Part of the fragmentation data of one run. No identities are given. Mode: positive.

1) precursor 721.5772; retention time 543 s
MZ: [59.0631,184.0737,313.1435,331.1785,392.2849,397.2744,451.2157,580.5361,606.5529,623.5158,661.3134,704.5015,719.2640,721.5701]
intensity: [0.03,0.02,0.01,0.01,0.01,0.09,0.01,0.10,0.53,0.02,0.01,0.01,0.01,1.00]

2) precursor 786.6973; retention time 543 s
MZ: [88.1132,184.0733,603.5259,699.6053,727.5192,786.6928]
intensity: [0.12,0.64,0.04,0.05,0.08,1.00]

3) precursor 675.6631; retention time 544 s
MZ: [360.3521,640.6276,658.6380,675.6636]
intensity: [0.20,1.00,0.02,0.11]

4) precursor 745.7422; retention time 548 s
MZ: [88.0767,88.1133,184.0736,575.5007,601.5239,603.5441,604.5576,630.5178,630.5552,647.5024,710.5046,710.5879,728.5406,745.7429]
intensity: [0.02,0.50,0.05,0.02,0.01,0.02,0.01,0.01,0.06,0.01,0.02,0.01,0.01,1.00]

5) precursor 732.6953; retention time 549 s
MZ: [74.0979,88.1130,125.0013,184.0725,185.0779,337.2370,547.3340,640.6349,645.5959,696.5762,715.5636,732.6928]
intensity: [0.01,0.13,0.01,0.23,0.01,0.01,0.02,0.01,0.01,0.01,0.01,1.00]

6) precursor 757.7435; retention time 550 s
MZ: [55.0579,83.0875,100.1132,146.9824,337.2423,338.2432,552.5142,574.4855,697.5873,698.4779,757.7404]
intensity: [0.01,0.01,0.23,0.01,0.02,0.02,0.01,0.01,0.06,0.03,1.00]

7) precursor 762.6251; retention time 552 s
MZ: [184.0731,185.0762,343.2610,680.6191,702.5992]
intensity: [0.64,0.02,0.02,1.00,0.06]

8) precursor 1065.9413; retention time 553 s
MZ: [113.1318,149.0230,167.0336,261.1502,279.1599,360.3494,391.2840,392.2842,408.3075,639.6283,640.6272,658.6442,675.6645,1065.9432]
intensity: [0.01,0.12,0.03,0.03,0.08,0.05,1.00,0.01,0.03,0.02,0.84,0.03,0.27,0.39]

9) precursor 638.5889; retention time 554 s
MZ: [57.0711,88.1113,283.2565,311.2910,365.2273,365.2446,367.3193,368.3261,396.3548,413.2578,523.4558,603.5120,603.5413,620.6053]
intensity: [0.03,0.03,0.03,0.03,0.03,0.08,0.33,0.33,0.05,0.05,0.06,0.04,0.11,1.00]

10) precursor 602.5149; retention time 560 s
MZ: [88.1134,212.1177,357.0742,367.1939,384.3150,385.3343,417.2583,507.1576,525.2253,529.4729,544.3578,585.4355,600.5889,602.5204]
intensity: [0.22,0.03,0.01,0.01,0.01,0.01,0.01,0.02,0.01,0.01,0.01,0.01,0.01,1.00]

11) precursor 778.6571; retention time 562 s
MZ: [193.0167,221.0481,237.0434,461.2917,473.3282,489.3250,491.3384,663.6169,713.5759,725.6083,743.6193,760.6409,761.6289,778.6551]
intensity: [0.03,0.17,0.05,0.07,0.24,0.04,0.05,0.05,0.03,0.09,1.00,0.04,0.13,0.84]

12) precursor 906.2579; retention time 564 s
MZ: [207.0320,221.0822,281.0531,295.1086,341.0172,355.0671,400.9850,415.0375,429.0857,489.0547,503.1101,889.2213,889.2703,906.2543]
intensity: [0.02,0.04,0.04,0.01,0.04,0.12,0.02,0.02,0.18,0.01,0.02,0.01,0.01,1.00]

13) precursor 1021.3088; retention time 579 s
MZ: [59.0638,184.0727,185.0788,958.5508,1018.0500,1018.4594,1021.2999]
intensity: [0.03,0.05,0.01,0.01,0.01,0.01,1.00]

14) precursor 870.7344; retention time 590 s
MZ: [184.0731,425.3266,441.3190,523.4710,537.4897,551.5012,573.4858,575.4969,599.5023,669.5828,685.6102,785.5864,853.7233,870.7256]
intensity: [0.04,0.03,0.02,0.02,0.01,0.09,0.05,0.01,0.03,0.01,0.02,0.02,0.03,1.00]

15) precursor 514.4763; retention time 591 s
MZ: [88.1138,89.0627,102.1311,116.1442,327.2007,328.2013,329.2077,413.2642,454.2496,455.2362,479.3310,496.3292,497.3656,514.4829]
intensity: [1.00,0.03,0.05,0.02,0.04,0.02,0.09,0.54,0.05,0.04,0.02,0.03,0.03,0.92]

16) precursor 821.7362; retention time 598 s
MZ: [184.0745,522.4481,522.4790,524.4742,548.4810,549.4974,550.4939,576.5037,578.5151,734.5692,744.6183,762.6187,763.5965,821.7299]
intensity: [0.17,0.10,0.06,0.07,0.07,0.10,0.29,0.19,0.05,1.00,0.14,0.08,0.11,0.84]

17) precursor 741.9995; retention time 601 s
MZ: [546.5146,547.0114,576.8425,577.8498,659.9285,668.6332,706.6739,739.6405,742.0055]
intensity: [0.02,0.02,0.02,0.26,0.12,0.02,0.01,0.01,1.00]

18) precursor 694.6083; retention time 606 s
MZ: [153.0927,191.1800,205.1248,219.1372,247.2440,265.2547,407.2570,417.3362,457.3654,471.3814,485.4003,579.5327,677.5850,694.6115]
intensity: [0.03,0.02,0.03,0.03,0.02,0.03,0.02,0.03,0.08,0.03,0.04,1.00,0.17,0.62]

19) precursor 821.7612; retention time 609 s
MZ: [521.4518,522.4551,523.4675,524.4738,547.4705,548.4733,549.4861,550.4861,552.5074,575.5020,576.5017,578.5173,734.5662,763.5994]
intensity: [0.05,0.13,0.14,0.21,0.28,0.53,0.43,1.00,0.06,0.11,0.29,0.11,0.28,0.06]

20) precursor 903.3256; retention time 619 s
MZ: [597.8640,598.8662,599.4760,599.8692,602.5317,603.5301,604.5302,605.5213,613.8932,614.8958,615.9104,647.5089,886.3722,903.3225]
intensity: [0.22,0.35,0.01,0.02,0.02,0.03,0.02,0.01,0.10,0.18,0.01,0.01,0.01,1.00]

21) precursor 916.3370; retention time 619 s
MZ: [610.8723,611.8781,612.8846,613.8905,614.8889,913.4056,916.3352]
intensity: [0.05,0.46,0.42,0.18,0.02,0.01,1.00]

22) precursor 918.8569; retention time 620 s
MZ: [88.1138,612.8820,613.8904,614.8943,615.8954]
intensity: [0.02,0.09,1.00,0.41,0.03]

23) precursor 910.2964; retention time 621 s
MZ: [565.5179,604.8345,605.8392,606.8482,607.8522,608.8580,609.8646,610.8689,611.8767,612.8856,613.8826,725.5525,907.3808,910.2993]
intensity: [0.01,0.01,0.13,0.17,0.16,0.12,0.11,0.08,0.06,0.03,0.01,0.01,0.01,1.00]

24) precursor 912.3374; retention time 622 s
MZ: [606.8465,607.8521,608.8575,609.8646,610.8701,611.8752,612.8806,613.8859]
intensity: [0.07,0.84,1.00,0.81,0.62,0.49,0.30,0.11]

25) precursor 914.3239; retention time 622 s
MZ: [608.8557,609.8638,610.8704,611.8767,612.8832,613.8877,614.8936,911.3961,914.3218]
intensity: [0.03,0.32,0.35,0.27,0.15,0.07,0.01,0.01,1.00]

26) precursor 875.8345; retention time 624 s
MZ: [263.2362,552.5059,574.4905,575.5011,576.5048,577.5172,578.5196,601.5165,602.5199,603.5302,604.5350,840.7468,858.7592,872.9849]
intensity: [0.03,0.02,0.03,0.53,0.96,0.42,0.79,0.46,1.00,0.06,0.13,0.04,0.22,0.03]

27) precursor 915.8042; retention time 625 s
MZ: [609.8627,610.8700,611.8762,612.8822,613.8882,614.8888,915.8052]
intensity: [0.05,0.56,1.00,0.78,0.31,0.04,0.03]

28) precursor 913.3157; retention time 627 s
MZ: [607.8502,608.8596,609.8658,610.8717,611.8787,612.8839,613.8868,614.8898,913.3179]
intensity: [0.02,0.24,0.28,0.25,0.16,0.09,0.04,0.01,1.00]

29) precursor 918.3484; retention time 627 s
MZ: [611.8880,611.9358,612.8845,613.8896,614.8969,615.8950,915.4149,918.3468]
intensity: [0.02,0.01,0.19,0.75,0.19,0.01,0.02,1.00]

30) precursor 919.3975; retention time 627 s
MZ: [612.8834,613.8906,614.8938,615.8972,916.4140]
intensity: [0.07,0.68,1.00,0.11,0.02]

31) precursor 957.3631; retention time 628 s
MZ: [59.0630,611.8816,860.5333,954.3370,957.3646]
intensity: [0.03,0.01,0.01,0.01,1.00]

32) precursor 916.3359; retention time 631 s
MZ: [610.8708,611.8773,612.8835,613.8868,614.8923,913.4108,916.3372]
intensity: [0.03,0.37,0.34,0.14,0.01,0.01,1.00]

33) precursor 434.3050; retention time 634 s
MZ: [88.1146,102.1294,102.1415,244.8854,286.8944,296.9037,356.9255,356.9407,381.3150,417.2143,417.3426]
intensity: [1.00,0.09,0.13,0.19,0.05,0.16,0.18,0.47,0.12,0.06,0.25]

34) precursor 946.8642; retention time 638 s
MZ: [88.1132,184.0705,609.8636,610.8646,611.8771,612.8872,641.9216,642.9268,643.9305,644.9450,645.9351,823.7986,861.7307,946.8668]
intensity: [0.08,0.05,0.04,0.07,0.07,0.05,0.09,0.14,0.12,0.08,0.03,0.05,0.04,1.00]

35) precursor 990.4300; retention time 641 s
MZ: [59.0620,184.0695,818.6297,825.8011,826.7789,848.7877,872.7838,905.7338,905.7865,908.7604,909.5245,930.2126,954.9962,990.4266]
intensity: [0.05,0.04,0.05,0.05,0.05,0.04,0.04,0.30,0.06,0.18,0.08,0.03,0.04,1.00]

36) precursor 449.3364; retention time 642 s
MZ: [59.0633,88.1142,102.1282,326.9559,350.3347,362.2173,367.1619,389.0192,414.2796,449.3390]
intensity: [0.48,0.02,0.02,0.01,0.01,0.01,0.01,0.01,0.01,1.00]

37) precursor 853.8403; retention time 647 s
MZ: [551.5010,552.5029,565.5173,566.5215,579.5323,580.5360,714.7054,780.7551,851.1072,853.8353]
intensity: [0.05,0.10,0.01,0.01,0.09,0.17,0.01,0.03,0.01,1.00]

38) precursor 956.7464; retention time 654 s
MZ: [579.5335,601.5125,655.5611,871.7666,874.7745,912.7603,939.8176,956.7448]
intensity: [0.02,0.02,0.02,1.00,0.02,0.01,0.01,0.79]

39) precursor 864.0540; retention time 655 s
MZ: [563.5392,564.5409,566.5439,577.5199,578.5230,579.5403,589.5540,590.5552,592.5741,604.5538,618.5862,762.5990,786.6646,846.7975]
intensity: [0.28,0.64,0.03,0.09,0.20,0.03,0.45,1.00,0.05,0.02,0.02,0.02,0.02,0.29]

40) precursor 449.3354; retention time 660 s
MZ: [59.0632,88.1135,102.1280,324.1877,345.2403,350.3343,368.3374,388.9179,449.3390]
intensity: [0.54,0.02,0.03,0.01,0.01,0.02,0.01,0.01,1.00]

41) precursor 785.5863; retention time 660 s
MZ: [86.1011,184.0757,395.2895,600.5203,601.4955,602.5219,602.5353,687.5985,687.6400,725.5184,726.5062,749.4503,783.0795,785.5876]
intensity: [0.01,0.04,0.01,0.02,0.01,0.02,0.02,0.01,0.03,0.01,0.05,0.01,0.01,1.00]

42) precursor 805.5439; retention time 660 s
MZ: [413.2668,414.2702,415.2700,651.5670,667.4752,689.6359,690.6465,707.5991,745.3679,745.4163,745.4334,745.5066,788.6198,805.5482]
intensity: [0.21,0.39,0.26,0.01,0.01,0.02,1.00,0.01,0.02,0.02,0.04,0.02,0.04,0.73]

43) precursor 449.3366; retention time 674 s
MZ: [59.0637,88.1138,102.1275,285.1112,367.1796,368.3380,388.9316,388.9959,431.3011,449.3370]
intensity: [0.51,0.02,0.02,0.01,0.02,0.01,0.01,0.01,0.01,1.00]

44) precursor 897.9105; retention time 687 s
MZ: [758.7731,810.6110,824.8129,882.8484,895.0261,897.9044]
intensity: [0.01,0.01,0.02,0.01,0.01,1.00]

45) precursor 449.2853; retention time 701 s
MZ: [59.0635,59.0876,88.1143,102.1295,284.9364,344.9261,350.3337,350.3539,361.0208,387.0865,389.0621,449.2896]
intensity: [1.00,0.01,0.02,0.04,0.01,0.01,0.02,0.02,0.02,0.01,0.02,0.87]

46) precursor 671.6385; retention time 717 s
MZ: [88.1142,123.1173,281.1409,573.4821,611.3417,635.0981,654.4313,669.5068,671.6425]
intensity: [0.01,0.01,0.01,0.01,0.01,0.03,0.01,0.02,1.00]

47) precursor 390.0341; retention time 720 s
MZ: [88.1122,102.1293,107.9674,266.9910,276.8959,294.9044,303.1874,329.8768,329.9456,346.0254,355.0806,355.2835,371.9630,373.2175]
intensity: [1.00,0.41,0.19,0.20,0.34,0.30,0.20,0.37,0.46,0.78,0.38,0.35,0.18,0.36]

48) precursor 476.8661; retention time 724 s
MZ: [102.1301,269.0346,356.9291,391.8828,398.9455,403.1983,416.8972,416.9384,416.9834,441.3318,442.2336,458.8790,459.2928,460.1821]
intensity: [0.43,0.32,0.51,0.62,0.78,0.47,0.48,0.36,0.87,0.49,0.33,1.00,0.42,0.33]

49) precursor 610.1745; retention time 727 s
MZ: [221.0858,267.0023,281.0480,355.0704,400.9834,413.2691,415.0302,505.8915,505.9648,547.9509,549.8589,549.8961,549.9500,577.1156]
intensity: [0.18,0.21,0.23,1.00,0.11,0.05,0.07,0.05,0.10,0.06,0.09,0.06,0.06,0.10]

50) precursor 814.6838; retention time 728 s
MZ: [184.0737,628.5347,629.5476,651.5448,673.5159,691.5342,745.5037,756.5421,756.5782,763.5306,771.4927,779.5701,796.6658,814.6782]
intensity: [0.23,0.03,0.14,0.03,0.19,0.02,0.06,0.05,0.02,0.04,0.12,0.03,0.04,1.00]

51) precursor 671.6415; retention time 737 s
MZ: [123.1169,635.1008,669.4968,671.6423]
intensity: [0.01,0.04,0.01,1.00]

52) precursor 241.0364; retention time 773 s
MZ: [98.9762,102.1284,127.0881,128.0907,140.0010,159.0312,180.9781,181.0177,196.9659,199.1432,200.0576,213.9894,223.9759,241.0339]
intensity: [0.21,0.04,0.03,0.03,0.13,0.04,1.00,0.03,0.05,0.05,0.03,0.03,0.03,0.08]

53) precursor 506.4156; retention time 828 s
MZ: [60.0822,88.1134,102.1282,116.1440,506.4199]
intensity: [0.01,0.33,0.08,1.00,0.71]

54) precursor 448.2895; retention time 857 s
MZ: [88.1138,102.1278,149.0234,213.1637,327.9542,362.9930,365.1961,367.3372,378.9162,385.3426,387.9409,413.2872,413.3423,431.2252]
intensity: [1.00,0.39,0.19,0.06,0.10,0.06,0.21,0.50,0.18,0.29,0.23,0.19,0.22,0.06]

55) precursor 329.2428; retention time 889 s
MZ: [80.9754,88.1140,98.9850,102.1287,174.9919,176.9896,181.0499,251.0001,252.9973,268.9348,294.2108,312.1823,312.3250,329.2411]
intensity: [0.04,0.16,1.00,0.15,0.41,0.22,0.05,0.23,0.39,0.05,0.09,0.06,0.05,0.45]

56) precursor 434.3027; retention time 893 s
MZ: [88.1136,102.1281,254.9031,296.9106,351.2193,353.3200,356.9346,373.9316,373.9610,373.9896,381.3120,399.2225,399.3209,417.3319]
intensity: [1.00,0.19,0.07,0.23,0.07,0.06,0.46,0.17,0.33,0.13,0.09,0.06,0.31,0.27]

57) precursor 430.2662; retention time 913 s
MZ: [88.1135,102.1282,103.1356,262.9772,311.2918,325.9951,328.9980,344.9875,347.1632,351.9315,369.9723,384.3334,395.3458,413.2506]
intensity: [0.90,1.00,0.06,0.07,0.14,0.07,0.07,0.19,0.07,0.06,0.16,0.33,0.07,0.08]

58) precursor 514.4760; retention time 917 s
MZ: [88.1136,102.1280,116.1428,133.0950,328.2033,329.2032,413.2657,429.2402,432.2387,497.3564,497.3840,497.4485,514.4818]
intensity: [0.86,0.05,0.04,0.02,0.03,0.05,0.70,0.05,0.03,0.02,0.05,0.06,1.00]

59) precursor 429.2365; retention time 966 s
MZ: [59.0631,88.1136,89.1164,102.1285,103.1314,272.1584,308.9535,325.0261,368.9765,369.2303,371.1692,383.3307,429.2402]
intensity: [0.01,0.05,0.01,0.03,0.01,0.01,0.01,0.01,0.01,0.01,0.01,0.11,1.00]

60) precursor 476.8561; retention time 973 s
MZ: [86.0991,88.1154,254.8904,263.0193,296.9208,329.8442,356.9201,416.8613,416.8886,416.9109,416.9751,417.0255,417.0486,440.9016]
intensity: [0.22,0.61,0.19,0.38,0.54,0.28,0.59,0.16,0.24,0.24,1.00,0.40,0.16,0.25]

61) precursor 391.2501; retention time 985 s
MZ: [57.0728,71.0877,113.1334,121.0288,149.0236,167.0341,261.1488,279.1592]
intensity: [0.02,0.03,0.02,0.02,1.00,0.12,0.02,0.08]

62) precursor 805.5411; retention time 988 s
MZ: [301.1437,413.2667,414.2686,415.2723,651.5336,689.6453,690.6467,720.4577,745.5096,788.6180,805.5503]
intensity: [0.01,0.39,0.63,0.34,0.02,0.05,0.89,0.02,0.03,0.03,1.00]

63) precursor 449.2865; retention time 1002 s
MZ: [59.0631,88.1133,102.1286,350.3434,368.3388,388.9949,449.2868]
intensity: [1.00,0.01,0.04,0.02,0.02,0.01,0.60]

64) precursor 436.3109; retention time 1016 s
MZ: [88.1138,102.1294,149.0232,167.0345,263.0508,271.9786,279.1575,349.1833,358.9320,383.3349,391.2849,401.3061,419.2269,419.3182]
intensity: [0.43,0.24,0.99,0.11,0.10,0.13,0.13,0.05,0.06,0.08,1.00,0.11,0.07,0.30]

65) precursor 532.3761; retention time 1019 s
MZ: [55.0207,89.0066,115.0210,143.0158,161.0265,277.2167,329.2144,347.2221,403.2336,515.4120,532.3840]
intensity: [0.02,0.01,0.02,0.22,0.02,0.02,0.32,0.02,0.02,1.00,0.29]

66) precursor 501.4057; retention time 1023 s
MZ: [59.0628,88.1135,102.1280,103.1366,111.0912,295.1504,323.2232,375.9671,413.2554,413.2730,441.0830,441.2439,466.2998,501.4033]
intensity: [0.01,0.21,0.12,0.03,0.05,0.01,0.01,0.01,0.04,0.06,0.01,0.01,0.02,1.00]

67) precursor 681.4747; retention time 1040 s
MZ: [439.2090,440.2037,495.2634,496.2686,551.3210,552.3303,577.5197,607.3933,608.3934,663.4500,664.4553,681.4773]
intensity: [0.01,0.02,0.06,0.13,0.03,0.17,0.01,0.04,0.29,0.01,1.00,0.31]

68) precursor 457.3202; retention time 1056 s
MZ: [88.1135,102.1278,155.0323,173.0416,285.1674,308.9823,323.2212,372.1674,396.9359,397.0904,397.2908,415.3112,416.2742,457.3253]
intensity: [0.17,0.08,0.05,0.10,0.18,0.06,0.12,0.07,0.10,0.07,1.00,0.08,0.11,0.82]

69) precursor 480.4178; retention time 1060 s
MZ: [88.1134,89.1167,90.1200,372.9725,414.2769]
intensity: [1.00,0.35,0.03,0.01,0.01]

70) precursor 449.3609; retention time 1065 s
MZ: [59.0634,102.1290,405.0300]
intensity: [1.00,0.01,0.01]

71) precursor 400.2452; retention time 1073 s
MZ: [74.0987,88.0785,88.1132,102.1306,121.0663,133.0865,165.0893,209.1199,233.1895,271.1550,278.8553,313.1743,383.2806,400.2494]
intensity: [0.03,0.02,1.00,0.02,0.03,0.03,0.04,0.02,0.01,0.23,0.02,0.01,0.26,0.52]

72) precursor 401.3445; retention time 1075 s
MZ: [59.0631,88.1136,89.1169,271.1521,272.1508,278.9575,280.9283,296.9577,340.9824,341.0924,365.3193,383.3302,384.2842,401.3414]
intensity: [0.02,0.48,0.13,0.04,0.06,0.02,0.02,0.03,0.04,0.14,0.02,0.08,0.09,1.00]

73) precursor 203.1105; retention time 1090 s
MZ: [82.9995,101.0091,101.9513,102.0919,102.1258,143.0191,143.0332,143.0557,161.0653,161.0893,161.1111,168.1028,186.1119,203.1127]
intensity: [1.00,0.89,0.08,0.07,0.05,0.21,0.06,0.98,0.12,0.05,0.04,0.06,0.07,0.42]

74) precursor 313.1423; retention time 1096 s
MZ: [91.0550,121.0268,149.0237,183.1034,184.1049,205.0867,212.1333,239.0692,252.9989,271.9375,294.8680,296.1964,296.2285,313.1435]
intensity: [0.80,0.04,1.00,0.04,0.03,0.30,0.03,0.05,0.03,0.04,0.03,0.05,0.04,0.53]

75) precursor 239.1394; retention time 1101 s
MZ: [84.0825,105.0326,110.0245,127.0489,152.0687,154.0849,155.0454,163.0753,169.0952,170.0848,180.9743,197.0979,221.1601,239.1414]
intensity: [0.04,0.16,0.07,0.09,0.07,0.07,0.05,0.28,0.04,0.07,0.05,0.20,0.06,1.00]

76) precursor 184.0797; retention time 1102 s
MZ: [59.0638,82.9996,84.0824,96.0842,101.0091,101.1092,101.9516,111.0033,124.0246,125.1066,142.0967,143.0227,143.0556,167.0355]
intensity: [0.04,1.00,0.09,0.04,0.54,0.10,0.04,0.04,0.63,0.11,0.04,0.04,0.49,0.04]

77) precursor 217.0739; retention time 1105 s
MZ: [54.9878,88.1100,98.9763,114.9180,115.9609,155.0717,157.0176,158.0129,159.0034,173.0807,175.9841,199.1071,200.1297,217.0727]
intensity: [0.08,0.03,1.00,0.06,0.04,0.05,0.47,0.11,0.03,0.10,0.06,0.04,0.06,0.07]

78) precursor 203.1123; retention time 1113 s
MZ: [82.9992,101.0096,101.9494,102.0917,102.1257,111.0034,119.0178,142.9737,143.0181,143.0554,161.0650,161.0983,161.9655,203.1151]
intensity: [1.00,0.79,0.05,0.05,0.03,0.03,0.03,0.04,0.21,0.75,0.09,0.04,0.05,0.31]

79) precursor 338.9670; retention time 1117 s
MZ: [98.9762,102.1282,154.9323,158.9964,174.9396,180.9766,214.9528,219.0166,219.0532,256.9639,279.0335,279.0524,279.0722,338.9664]
intensity: [0.32,0.07,0.05,0.54,0.07,0.07,0.06,0.33,0.15,0.77,0.06,0.06,0.08,1.00]

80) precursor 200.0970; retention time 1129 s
MZ: [54.9884,56.9677,71.9535,98.9762,99.0123,116.9870,140.0017,158.9958,159.0329]
intensity: [0.07,0.01,0.03,1.00,0.01,0.01,0.22,0.07,0.12]

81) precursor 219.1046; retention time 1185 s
MZ: [54.9886,56.9672,71.9536,98.9764,158.9964,159.0332,177.0424,203.1435]
intensity: [0.06,0.01,0.03,1.00,0.17,0.36,0.01,0.02]

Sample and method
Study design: Lipidomics of plasma, kidney, sciatic nerve and retina from control (db/m) and diabetic (db/db) mice. The study compares diabetic with control animals within each tissue to look at microvascular complications.
Run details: run type: pooled QC
Study: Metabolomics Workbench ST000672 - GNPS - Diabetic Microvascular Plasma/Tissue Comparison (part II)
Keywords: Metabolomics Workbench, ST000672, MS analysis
